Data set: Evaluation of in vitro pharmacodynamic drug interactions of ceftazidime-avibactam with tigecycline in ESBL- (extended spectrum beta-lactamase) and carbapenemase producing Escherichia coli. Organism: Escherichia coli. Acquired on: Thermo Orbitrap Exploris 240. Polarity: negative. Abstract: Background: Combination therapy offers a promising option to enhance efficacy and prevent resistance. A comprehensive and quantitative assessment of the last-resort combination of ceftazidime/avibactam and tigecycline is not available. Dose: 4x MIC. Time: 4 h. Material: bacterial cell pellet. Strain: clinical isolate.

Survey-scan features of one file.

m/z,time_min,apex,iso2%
83.0251,10.35,2.9e5,-
116.0719,10.35,6.8e4,-
89.0245,10.39,3.4e5,-
106.0412,10.39,6.9e4,-
179.0383,10.44,1.2e5,-
588.0999,10.46,8.2e4,-
264.1468,10.47,1.5e5,-
61.0182,10.49,2.0e6,-
131.0352,10.49,2.0e5,-
259.1301,10.49,1.6e5,-
256.1305,10.51,5.0e5,-
73.0296,10.51,4.1e5,-
132.8682,10.51,2.1e5,-
134.8951,10.55,1.7e5,-
61.0182,10.58,2.0e6,-
83.0252,10.66,3.0e5,-
245.1145,10.67,6.8e4,-
61.0182,10.68,2.0e6,-
142.0205,10.68,2.8e5,-
73.0296,10.70,3.9e5,-
179.0384,10.70,1.3e5,-
127.0015,10.71,3.7e5,-
173.0821,10.71,7.3e4,-
155.0020,10.72,4.0e5,-
83.0252,10.80,3.0e5,-
89.0245,10.81,3.0e5,-
61.0182,10.82,1.9e6,-
330.0613,10.82,1.1e5,-
127.0015,10.84,3.4e5,-
61.0182,10.88,1.9e6,-
73.0296,10.88,3.6e5,-
131.0352,10.90,3.3e5,-
61.0182,10.91,1.9e6,-
61.0182,10.94,2.0e6,-
410.5643,10.94,5.7e5,-
73.0296,10.94,4.0e5,-
116.9727,10.94,9.0e4,-
131.0352,10.97,3.4e5,-
61.0182,10.98,1.9e6,-
245.1145,10.98,2.2e5,-
288.1204,10.99,1.4e5,-
179.0384,10.99,1.3e5,-
61.0182,11.00,1.9e6,-
156.9911,11.00,6.0e5,-
127.0015,11.00,2.9e5,-
132.8681,11.00,2.4e5,-
249.0553,11.03,2.0e5,4
132.8681,11.04,2.2e5,-
116.9727,11.04,8.8e4,-
61.0182,11.05,1.9e6,-
73.0296,11.06,4.0e5,-
276.0233,11.06,3.1e5,-
61.9891,11.07,1.2e5,-
194.9061,11.08,5.2e5,-
61.0182,11.11,2.0e6,-
156.9911,11.11,5.4e5,-
278.0188,11.11,1.2e5,-
217.0032,11.12,7.6e5,-
127.0015,11.12,2.6e5,-
61.0182,11.14,1.9e6,-
60.0196,11.20,7.8e4,-
313.9313,11.21,7.0e4,-
410.0623,11.25,9.7e4,-
61.0182,11.26,2.1e6,-
328.0589,11.26,8.4e5,5
657.1246,11.26,7.6e4,-
73.0296,11.27,4.3e5,-
344.0330,11.27,2.7e5,16
307.0748,11.27,1.9e5,-
272.0891,11.27,1.9e5,-
179.0384,11.27,1.6e5,-
613.1602,11.27,1.2e5,-
675.1215,11.27,1.1e5,-
245.1145,11.28,1.1e6,1
156.9911,11.28,5.3e5,-
653.1396,11.28,2.7e5,-
428.0595,11.28,2.6e5,-
406.0026,11.28,2.0e5,-
635.1425,11.28,1.8e5,11
332.1468,11.28,1.0e5,-
187.0251,11.28,6.9e4,-
158.9120,11.29,1.5e5,-
444.0334,11.29,8.4e4,-
309.1096,11.29,7.5e4,-
61.0182,11.30,2.2e6,-
256.1306,11.30,1.9e5,-
350.0410,11.30,7.5e4,-
167.8778,11.32,6.4e5,-
169.8774,11.32,6.3e5,-
158.9120,11.32,2.5e5,-
160.9117,11.32,2.1e5,-
171.8745,11.32,1.7e5,-
169.8749,11.33,1.9e5,-
208.9348,11.34,1.6e5,-
272.8835,11.34,1.5e5,-
235.9538,11.34,1.0e5,-
123.9022,11.35,1.6e5,-
156.9911,11.37,5.1e5,-
116.9287,11.39,4.8e5,-
245.0601,11.39,1.0e5,-
151.0629,11.42,1.0e6,-
83.0252,11.42,3.6e5,-
73.0296,11.43,4.5e5,-
89.0245,11.43,3.3e5,-
158.9393,11.44,3.5e5,-
231.0236,11.44,2.1e5,-
236.0405,11.44,1.3e5,-
155.0020,11.45,4.8e5,-
744.1048,11.45,1.8e5,-
662.6034,11.45,1.6e5,-
134.8649,11.45,1.0e5,-
178.8432,11.45,6.8e4,-
540.0540,11.46,1.8e6,5
150.0594,11.46,3.3e5,-
73.5677,11.46,1.7e5,-
406.0025,11.46,8.0e4,-
194.9970,11.46,7.2e4,-
132.8680,11.47,2.2e5,-
809.1546,11.47,1.3e5,-
73.0296,11.48,4.5e5,-
121.0297,11.48,1.2e5,-
100.9337,11.48,1.1e5,-
205.0356,11.48,1.1e5,-
735.1103,11.48,8.3e4,-
414.5474,11.48,7.5e4,-
814.1716,11.49,9.4e4,-
831.1366,11.49,8.7e4,-
251.9884,11.49,8.0e4,-
306.0404,11.49,8.0e4,-
746.1003,11.49,6.8e4,-
246.9713,11.50,1.0e5,-
217.0831,11.50,9.6e4,-
245.9713,11.51,1.0e6,3
128.0355,11.51,8.3e5,-
250.9881,11.51,7.1e5,-
168.0280,11.51,3.1e5,-
201.9815,11.51,1.9e5,-
165.9603,11.51,1.3e5,-
227.9608,11.51,1.3e5,-
808.1184,11.51,1.2e5,-
228.0492,11.51,1.1e5,-
184.9710,11.51,1.1e5,-
353.0374,11.51,9.7e4,-
233.0659,11.51,9.4e4,-
133.9920,11.51,8.9e4,-
183.9709,11.52,1.1e6,-
133.0523,11.52,9.8e5,-
320.0980,11.52,8.6e5,2
150.0595,11.52,8.4e5,-
187.9844,11.52,7.4e5,-
315.0813,11.52,5.7e5,-
106.0696,11.52,5.5e5,-
102.0562,11.52,5.3e5,-
191.0200,11.52,3.5e5,-
133.0144,11.52,3.1e5,-
325.1149,11.52,2.7e5,-
173.0447,11.52,2.6e5,-
336.0722,11.52,2.0e5,-
100.9338,11.52,1.8e5,-
152.0599,11.52,1.7e5,-
331.0553,11.52,1.7e5,-
151.0590,11.52,1.6e5,-
358.0543,11.52,1.4e5,-
151.0668,11.52,1.4e5,-
151.0662,11.52,1.2e5,-
147.0432,11.52,1.1e5,-
169.9738,11.52,1.1e5,-
151.0373,11.52,1.0e5,-
232.9776,11.52,9.1e4,-
188.9845,11.52,9.0e4,-
341.0890,11.52,8.7e4,-
342.0802,11.53,2.5e5,-
205.9949,11.53,1.5e5,-
347.0972,11.53,8.4e4,-
380.0363,11.53,8.0e4,-
165.0195,11.54,3.9e5,-
218.0672,11.54,2.0e5,-
337.0634,11.54,1.6e5,-
364.0624,11.54,1.0e5,-
102.0383,11.54,9.6e4,-
245.1145,11.55,2.2e5,-
98.0249,11.55,1.7e5,-
218.9424,11.55,1.0e5,-
163.0403,11.56,2.0e5,-
133.0145,11.57,2.6e5,-
305.0791,11.57,2.5e5,-
135.8950,11.57,2.0e5,-
310.0958,11.57,1.9e5,-
304.9793,11.57,9.0e4,-
103.0038,11.57,8.2e4,-
176.8435,11.57,8.0e4,-
73.0296,11.58,4.5e5,-
180.9910,11.59,1.4e5,-
145.9827,11.59,1.1e5,-
91.0506,11.60,3.2e5,-
295.0767,11.61,6.9e5,-
132.0304,11.61,4.3e5,-
235.9691,11.61,2.4e5,-
311.0508,11.61,1.3e5,-
291.0634,11.61,7.7e4,-
